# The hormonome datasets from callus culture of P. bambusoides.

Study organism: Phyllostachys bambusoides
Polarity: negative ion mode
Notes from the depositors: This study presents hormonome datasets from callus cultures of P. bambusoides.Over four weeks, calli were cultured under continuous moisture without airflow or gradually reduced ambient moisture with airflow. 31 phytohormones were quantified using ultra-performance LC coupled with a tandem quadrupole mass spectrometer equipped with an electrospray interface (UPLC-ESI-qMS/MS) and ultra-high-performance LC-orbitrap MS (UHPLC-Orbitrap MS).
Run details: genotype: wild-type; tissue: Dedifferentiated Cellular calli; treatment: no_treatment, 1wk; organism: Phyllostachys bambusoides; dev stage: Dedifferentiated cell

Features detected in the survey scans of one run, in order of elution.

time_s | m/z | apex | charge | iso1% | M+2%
411 | 291.195 | 1.3e3 | - | - | -
412 | 289.120 | 1.7e4 | - | - | -
412 | 289.113 | 2.5e3 | - | - | -
413 | 291.096 | 7.9e5 | - | - | -
414 | 289.084 | 1.0e4 | - | - | -
414 | 289.144 | 3.2e3 | - | - | -
415 | 291.063 | 3.8e4 | - | - | -
416 | 289.049 | 3.1e3 | - | - | -
417 | 291.145 | 1.4e5 | - | - | -
421 | 291.181 | 1.0e5 | - | - | -
423 | 289.166 | 2.0e6 | - | - | -
424 | 291.135 | 3.0e5 | - | - | -
426 | 291.109 | 3.3e4 | - | - | -
426 | 289.092 | 3.5e5 | - | - | -
431 | 291.091 | 7.7e4 | - | - | -
432 | 289.109 | 5.7e3 | - | - | -
433 | 291.145 | 2.7e5 | - | - | -
435 | 289.166 | 3.1e6 | - | - | -
436 | 291.171 | 5.5e4 | - | - | -
436 | 291.099 | 2.7e4 | - | - | -
438 | 289.062 | 2.0e4 | - | - | -
439 | 291.051 | 3.8e3 | - | - | -
440 | 289.069 | 6.2e3 | - | - | -
441 | 291.074 | 1.6e3 | - | - | -
441 | 291.161 | 1.5e3 | - | - | -
441 | 290.988 | 1.8e3 | - | - | -
443 | 289.120 | 1.8e4 | - | - | -
445 | 291.009 | 1.2e3 | - | - | -
446 | 289.130 | 2.8e5 | - | - | -
446 | 291.161 | 1.3e3 | - | - | -
447 | 291.154 | 1.6e3 | - | - | -
448 | 291.124 | 1.7e3 | - | - | -
448 | 290.988 | 1.4e3 | - | - | -
451 | 137.052 | 4.0e3 | - | - | -
452 | 137.049 | 6.8e3 | - | - | -
452 | 140.986 | 2.8e4 | - | - | -
452 | 137.061 | 2.9e3 | - | - | -
452 | 136.991 | 2.3e3 | - | - | -
453 | 141.056 | 1.7e4 | - | - | -
454 | 141.031 | 4.7e3 | - | - | -
454 | 140.986 | 3.8e4 | - | - | -
454 | 141.092 | 1.3e4 | - | - | -
457 | 140.986 | 4.0e4 | - | - | -
457 | 136.991 | 2.6e3 | - | - | -
460 | 141.017 | 4.8e4 | - | - | -
460 | 137.020 | 3.6e4 | - | - | -
462 | 140.986 | 4.3e4 | - | - | -
463 | 137.044 | 1.6e3 | - | - | -
463 | 137.036 | 3.4e3 | - | - | -
466 | 140.986 | 4.3e4 | - | - | -
466 | 137.097 | 1.3e3 | - | - | -
466 | 141.050 | 6.7e3 | - | - | -
466 | 136.991 | 2.8e3 | - | - | -
466 | 137.061 | 2.5e3 | - | - | -
467 | 141.056 | 1.4e4 | - | - | -
468 | 141.023 | 7.4e2 | - | - | -
470 | 137.024 | 1.7e5 | - | - | -
473 | 140.986 | 4.1e4 | - | - | -
474 | 137.036 | 3.2e3 | - | - | -
475 | 140.986 | 4.0e4 | - | - | -
477 | 136.974 | 1.5e3 | - | - | -
478 | 136.991 | 2.4e3 | - | - | -
478 | 141.019 | 1.7e4 | - | - | -
480 | 137.044 | 9.7e2 | - | - | -
482 | 141.050 | 6.3e5 | - | - | -
485 | 140.986 | 3.8e4 | - | - | -
487 | 137.024 | 1.8e5 | - | - | -
489 | 140.986 | 4.3e4 | - | - | -
490 | 141.092 | 1.4e4 | - | - | -
492 | 137.004 | 2.1e3 | - | - | -
493 | 140.986 | 4.5e4 | - | - | -
493 | 137.036 | 2.8e3 | - | - | -
494 | 137.061 | 3.4e3 | - | - | -
495 | 137.044 | 1.6e3 | - | - | -
496 | 141.039 | 4.7e2 | - | - | -
497 | 137.097 | 1.6e3 | - | - | -
498 | 140.990 | 5.4e2 | - | - | -
502 | 140.986 | 3.7e4 | - | - | -
503 | 141.056 | 2.8e4 | - | - | -
504 | 137.044 | 7.6e2 | - | - | -
504 | 140.986 | 4.3e4 | - | - | -
506 | 140.986 | 4.4e4 | - | - | -
508 | 137.050 | 1.4e3 | - | - | -
508 | 137.044 | 1.1e3 | - | - | -
512 | 137.097 | 7.5e2 | - | - | -
515 | 136.991 | 3.0e3 | - | - | -
516 | 140.986 | 4.4e4 | - | - | -
517 | 141.092 | 1.9e4 | - | - | -
519 | 136.992 | 2.7e3 | - | - | -
519 | 140.986 | 4.4e4 | - | - | -
520 | 137.036 | 2.6e3 | - | - | -
520 | 136.999 | 1.4e3 | - | - | -
522 | 141.056 | 8.1e3 | - | - | -
523 | 347.162 | 1.8e5 | - | - | -
523 | 347.118 | 6.6e4 | - | - | -
526 | 347.148 | 1.7e4 | - | - | -
528 | 349.086 | 3.4e3 | - | - | -
529 | 347.172 | 8.3e5 | - | - | -
529 | 349.105 | 1.4e4 | - | - | -
529 | 349.187 | 1.0e5 | - | - | -
529 | 349.115 | 2.8e4 | - | - | -
530 | 347.025 | 2.1e3 | - | - | -
530 | 349.177 | 1.4e5 | - | - | -
532 | 347.162 | 6.5e4 | - | - | -
533 | 347.089 | 1.2e5 | - | - | -
533 | 349.151 | 4.5e5 | - | - | -
533 | 347.135 | 5.3e4 | - | - | -
538 | 349.070 | 1.7e3 | - | - | -
541 | 349.142 | 7.3e3 | - | - | -
542 | 347.126 | 5.7e4 | - | - | -
542 | 347.190 | 2.2e4 | - | - | -
543 | 349.163 | 2.6e6 | - | - | -
544 | 347.099 | 4.6e3 | - | - | -
544 | 347.152 | 1.5e3 | - | - | -
545 | 349.051 | 6.4e3 | - | - | -
546 | 347.081 | 1.7e4 | - | - | -
546 | 349.213 | 2.6e3 | - | - | -
547 | 349.177 | 1.0e4 | - | - | -
547 | 349.223 | 6.7e3 | - | - | -
549 | 347.172 | 2.2e5 | - | - | -
550 | 347.162 | 3.0e4 | - | - | -
553 | 349.094 | 2.8e5 | - | - | -
553 | 349.187 | 1.9e5 | - | - | -
555 | 347.099 | 3.5e3 | - | - | -
556 | 346.962 | 2.7e3 | - | - | -
561 | 347.145 | 3.6e3 | - | - | -
561 | 349.214 | 2.1e3 | - | - | -
561 | 347.198 | 4.7e3 | - | - | -
561 | 347.227 | 2.0e3 | - | - | -
562 | 347.090 | 9.1e3 | - | - | -
563 | 347.126 | 3.3e4 | - | - | -
564 | 346.995 | 9.0e4 | - | - | -
565 | 349.141 | 3.3e4 | - | - | -
565 | 347.135 | 5.8e5 | - | - | -
569 | 347.117 | 1.1e4 | - | - | -
569 | 347.198 | 3.0e3 | - | - | -
572 | 179.014 | 2.8e4 | - | - | -
575 | 179.083 | 2.4e3 | - | - | -
577 | 174.049 | 1.2e3 | - | - | -
579 | 179.088 | 5.7e4 | - | - | -
581 | 179.083 | 1.1e3 | - | - | -
582 | 174.049 | 1.1e3 | - | - | -
583 | 179.119 | 3.0e3 | - | - | -
588 | 178.994 | 4.1e3 | - | - | -
591 | 174.085 | 1.2e5 | - | - | -
594 | 174.122 | 9.6e3 | - | - | -
595 | 179.056 | 5.7e3 | - | - | -
595 | 174.097 | 1.6e3 | - | - | -
598 | 178.978 | 2.7e4 | - | - | -
600 | 174.049 | 1.2e3 | - | - | -
601 | 179.108 | 2.6e3 | - | - | -
604 | 174.049 | 1.1e3 | - | - | -
605 | 179.035 | 1.5e5 | - | - | -
607 | 179.048 | 3.8e4 | - | - | -
611 | 174.049 | 1.3e3 | - | - | -
612 | 173.995 | 9.2e2 | - | - | -
614 | 179.002 | 2.0e3 | - | - | -
615 | 179.010 | 1.2e4 | - | - | -
618 | 179.119 | 3.5e3 | - | - | -
620 | 174.097 | 2.3e3 | - | - | -
623 | 174.122 | 5.9e3 | - | - | -
625 | 174.020 | 2.0e3 | - | - | -
626 | 179.072 | 4.1e4 | - | - | -
628 | 179.108 | 1.1e3 | - | - | -
630 | 179.083 | 1.2e3 | - | - | -
631 | 174.049 | 1.1e3 | - | - | -
634 | 179.078 | 2.1e3 | - | - | -
637 | 179.088 | 6.5e5 | - | - | -
639 | 179.079 | 4.7e3 | - | - | -
639 | 174.085 | 5.7e4 | - | - | -
641 | 179.029 | 4.5e2 | - | - | -
643 | 174.056 | 4.7e3 | - | - | -
646 | 179.084 | 6.7e2 | - | - | -
650 | 173.995 | 9.0e2 | - | - | -
650 | 178.943 | 4.9e2 | - | - | -
651 | 179.108 | 1.0e3 | - | - | -
651 | 179.075 | 1.4e3 | - | - | -
652 | 174.049 | 1.2e3 | - | - | -
660 | 179.063 | 2.7e3 | - | - | -
660 | 174.110 | 2.3e3 | - | - | -
661 | 174.020 | 1.8e3 | - | - | -
662 | 179.072 | 4.4e5 | - | - | -
663 | 174.122 | 1.8e4 | - | - | -
663 | 179.081 | 2.3e3 | - | - | -
664 | 178.999 | 3.7e3 | - | - | -
665 | 174.041 | 2.2e3 | - | - | -
665 | 174.097 | 9.3e2 | - | - | -
667 | 174.085 | 2.1e4 | - | - | -
670 | 174.077 | 4.2e3 | - | - | -
670 | 173.995 | 9.9e2 | - | - | -
671 | 179.046 | 2.7e3 | - | - | -
672 | 179.087 | 7.3e2 | - | - | -
673 | 174.122 | 2.3e4 | - | - | -
674 | 179.072 | 4.1e5 | - | - | -
675 | 174.093 | 9.4e2 | - | - | -
675 | 179.108 | 1.7e3 | - | - | -
682 | 174.077 | 7.7e2 | - | - | -
683 | 174.049 | 1.3e3 | - | - | -
684 | 179.035 | 9.4e5 | - | - | -
686 | 179.108 | 1.2e3 | - | - | -
693 | 263.042 | 1.2e3 | - | - | -
694 | 269.140 | 1.4e5 | - | - | -
695 | 262.935 | 1.5e3 | - | - | -
696 | 269.067 | 2.5e3 | - | - | -
697 | 263.112 | 2.0e4 | - | - | -
700 | 263.093 | 8.1e4 | - | - | -
702 | 269.059 | 1.2e3 | - | - | -
705 | 269.123 | 4.7e3 | - | - | -
706 | 263.068 | 2.6e3 | - | - | -
708 | 269.176 | 3.4e3 | - | - | -
709 | 263.140 | 2.1e3 | - | - | -
710 | 263.150 | 6.8e3 | - | - | -
711 | 269.059 | 2.4e3 | - | - | -
713 | 269.067 | 2.3e3 | - | - | -
718 | 269.067 | 1.3e3 | - | - | -
718 | 269.124 | 1.1e3 | - | - | -
718 | 263.140 | 1.1e3 | - | - | -
721 | 269.176 | 6.5e3 | - | - | -
721 | 269.249 | 1.6e3 | - | - | -
723 | 263.093 | 5.0e4 | - | - | -
725 | 263.069 | 1.8e3 | - | - | -
725 | 269.167 | 9.6e3 | - | - | -
727 | 262.934 | 1.6e3 | - | - | -
728 | 269.078 | 2.0e3 | - | - | -
728 | 269.116 | 4.3e3 | - | - | -
729 | 269.067 | 2.1e3 | - | - | -
729 | 263.129 | 1.6e4 | - | - | -
730 | 263.112 | 1.1e4 | - | - | -
731 | 263.068 | 2.0e3 | - | - | -
732 | 263.121 | 1.3e3 | - | - | -
732 | 269.103 | 3.0e5 | - | - | -
735 | 263.035 | 2.3e3 | - | - | -
737 | 269.176 | 2.2e4 | - | - | -
739 | 269.123 | 2.7e3 | - | - | -
739 | 269.249 | 1.2e3 | - | - | -
741 | 263.150 | 3.9e5 | - | - | -
741 | 269.023 | 1.4e3 | - | - | -
741 | 269.059 | 2.4e3 | - | - | -
741 | 269.129 | 1.1e3 | - | - | -
743 | 263.056 | 3.9e3 | - | - | -
744 | 269.093 | 9.7e3 | - | - | -
745 | 269.046 | 5.4e3 | - | - | -
745 | 269.123 | 1.2e3 | - | - | -
745 | 262.976 | 2.8e3 | - | - | -
746 | 269.159 | 6.3e3 | - | - | -
748 | 263.104 | 9.0e5 | - | - | -
748 | 269.067 | 2.4e3 | - | - | -
749 | 269.249 | 1.6e3 | - | - | -
750 | 269.150 | 4.8e3 | - | - | -
750 | 263.140 | 2.2e3 | - | - | -
750 | 262.993 | 1.5e3 | - | - | -
753 | 269.059 | 2.1e3 | - | - | -
753 | 269.046 | 1.2e3 | - | - | -
755 | 263.036 | 1.7e3 | - | - | -
757 | 269.123 | 1.0e3 | - | - | -
757 | 263.093 | 2.4e6 | - | - | -
759 | 269.067 | 1.9e3 | - | - | -
760 | 262.976 | 2.0e3 | - | - | -
760 | 269.082 | 1.8e3 | - | - | -
760 | 269.124 | 1.3e3 | - | - | -
761 | 269.059 | 2.2e3 | - | - | -
762 | 269.150 | 8.0e3 | - | - | -
763 | 263.035 | 1.6e3 | - | - | -
764 | 263.041 | 1.2e3 | - | - | -
764 | 262.935 | 9.0e2 | - | - | -
766 | 269.249 | 1.7e3 | - | - | -
766 | 269.046 | 2.0e3 | - | - | -
766 | 269.123 | 1.0e3 | - | - | -
768 | 263.150 | 1.9e4 | - | - | -
773 | 263.129 | 6.4e4 | - | - | -
775 | 263.035 | 2.5e3 | - | - | -
775 | 269.176 | 2.8e4 | - | - | -
777 | 269.067 | 1.5e3 | - | - | -
777 | 269.060 | 2.9e3 | - | - | -
779 | 269.103 | 6.0e4 | - | - | -
780 | 263.150 | 8.7e3 | - | - | -
783 | 263.177 | 2.2e3 | - | - | -
783 | 263.035 | 1.9e3 | - | - | -
784 | 262.935 | 1.3e3 | - | - | -
784 | 269.166 | 1.3e6 | - | - | -
787 | 269.175 | 2.3e4 | - | - | -
788 | 263.129 | 2.4e5 | - | - | -
790 | 269.046 | 4.4e3 | - | - | -
790 | 269.077 | 1.3e3 | - | - | -
791 | 263.025 | 5.0e3 | - | - | -
791 | 262.935 | 1.1e3 | - | - | -
792 | 263.069 | 2.4e3 | - | - | -
792 | 269.140 | 1.6e5 | - | - | -
795 | 269.123 | 3.3e3 | - | - | -
796 | 269.088 | 1.3e4 | - | - | -
796 | 269.059 | 2.1e3 | - | - | -
798 | 268.999 | 6.5e4 | - | - | -
799 | 269.082 | 1.3e3 | - | - | -
800 | 269.067 | 2.3e3 | - | - | -
801 | 263.035 | 2.2e3 | - | - | -
802 | 263.068 | 1.2e3 | - | - | -
802 | 262.976 | 1.3e3 | - | - | -
803 | 269.176 | 1.9e4 | - | - | -
806 | 263.069 | 1.8e3 | - | - | -
808 | 269.249 | 1.1e3 | - | - | -
811 | 262.976 | 1.2e3 | - | - | -
812 | 268.999 | 2.8e4 | - | - | -
813 | 263.077 | 6.4e3 | - | - | -
813 | 269.082 | 5.4e3 | - | - | -
814 | 269.068 | 1.8e3 | - | - | -
818 | 269.167 | 1.5e3 | - | - | -
819 | 263.035 | 2.0e3 | - | - | -
819 | 269.176 | 1.8e4 | - | - | -
820 | 262.935 | 1.7e3 | - | - | -
823 | 269.115 | 1.9e3 | - | - | -
824 | 262.988 | 1.2e4 | - | - | -
827 | 269.006 | 1.2e3 | - | - | -
828 | 263.149 | 4.5e3 | - | - | -
828 | 262.976 | 1.3e3 | - | - | -
829 | 268.999 | 1.6e3 | - | - | -
832 | 263.035 | 2.5e3 | - | - | -
832 | 263.140 | 1.5e3 | - | - | -
832 | 269.082 | 3.2e4 | - | - | -
833 | 269.176 | 2.3e4 | - | - | -
836 | 269.035 | 1.5e3 | - | - | -
838 | 269.115 | 1.3e3 | - | - | -
839 | 263.035 | 1.7e3 | - | - | -
839 | 269.123 | 2.3e3 | - | - | -
840 | 269.006 | 1.0e3 | - | - | -
840 | 269.059 | 4.1e3 | - | - | -
840 | 269.067 | 1.8e3 | - | - | -
845 | 268.999 | 1.1e4 | - | - | -
846 | 263.129 | 1.2e4 | - | - | -
846 | 263.150 | 8.4e3 | - | - | -
847 | 263.140 | 1.8e3 | - | - | -
849 | 263.087 | 1.3e3 | - | - | -
849 | 263.041 | 1.4e3 | - | - | -
850 | 263.140 | 9.4e2 | - | - | -
852 | 263.068 | 1.5e3 | - | - | -
852 | 268.980 | 1.8e3 | - | - | -
854 | 262.935 | 1.9e3 | - | - | -
855 | 269.212 | 6.0e3 | - | - | -
855 | 263.041 | 1.5e3 | - | - | -
856 | 269.176 | 1.9e5 | - | - | -
856 | 263.177 | 2.4e3 | - | - | -
856 | 263.035 | 1.3e3 | - | - | -
860 | 263.104 | 1.0e4 | - | - | -
861 | 269.017 | 2.5e3 | - | - | -
861 | 269.068 | 1.8e3 | - | - | -
864 | 262.976 | 1.3e3 | - | - | -
866 | 269.249 | 1.0e3 | - | - | -
867 | 263.006 | 2.8e4 | - | - | -
867 | 269.059 | 1.2e3 | - | - | -
868 | 268.999 | 2.3e3 | - | - | -
869 | 263.041 | 8.7e2 | - | - | -
870 | 269.006 | 1.1e3 | - | - | -
870 | 269.249 | 9.3e2 | - | - | -
872 | 209.057 | 1.4e3 | - | - | -
873 | 214.153 | 1.6e3 | - | - | -
873 | 209.013 | 1.3e3 | - | - | -
876 | 209.155 | 7.6e2 | - | - | -
878 | 214.117 | 8.5e4 | - | - | -
879 | 208.936 | 5.8e2 | - | - | -
879 | 209.077 | 2.8e3 | - | - | -
880 | 214.003 | 1.2e3 | - | - | -
881 | 209.014 | 1.2e3 | - | - | -
882 | 214.145 | 1.0e6 | - | - | -
883 | 209.009 | 3.2e3 | - | - | -
883 | 214.156 | 5.7e3 | - | - | -
884 | 209.057 | 1.7e3 | - | - | -
884 | 214.182 | 1.6e3 | - | - | -
885 | 208.985 | 1.5e3 | - | - | -
886 | 209.067 | 1.2e4 | - | - | -
889 | 214.072 | 9.7e2 | - | - | -
889 | 214.088 | 1.0e3 | - | - | -
890 | 208.985 | 1.8e3 | - | - | -
891 | 214.150 | 1.0e3 | - | - | -
893 | 214.072 | 8.2e2 | - | - | -
894 | 209.094 | 6.2e3 | - | - | -
895 | 209.101 | 4.1e4 | - | - | -
897 | 209.013 | 1.6e3 | - | - | -
897 | 209.155 | 1.1e3 | - | - | -
897 | 214.109 | 1.3e4 | - | - | -
898 | 214.117 | 2.9e3 | - | - | -
905 | 214.072 | 1.1e3 | - | - | -
906 | 214.063 | 1.6e3 | - | - | -
906 | 214.039 | 1.6e3 | - | - | -
906 | 209.082 | 2.6e4 | - | - | -
907 | 214.044 | 8.0e2 | - | - | -
907 | 214.081 | 1.1e3 | - | - | -
910 | 209.101 | 1.1e3 | - | - | -
910 | 214.117 | 3.8e4 | - | - | -
911 | 209.014 | 1.2e3 | - | - | -
912 | 214.149 | 6.5e5 | - | - | -
914 | 209.119 | 1.8e4 | - | - | -
918 | 214.003 | 1.8e3 | - | - | -
920 | 209.101 | 6.5e2 | - | - | -
920 | 209.155 | 1.3e3 | - | - | -
926 | 214.150 | 1.8e4 | - | - | -
926 | 214.109 | 2.3e3 | - | - | -
929 | 208.985 | 1.5e3 | - | - | -
929 | 214.003 | 1.8e3 | - | - | -
931 | 209.155 | 1.5e3 | - | - | -
931 | 209.057 | 1.1e3 | - | - | -
935 | 209.013 | 1.8e3 | - | - | -
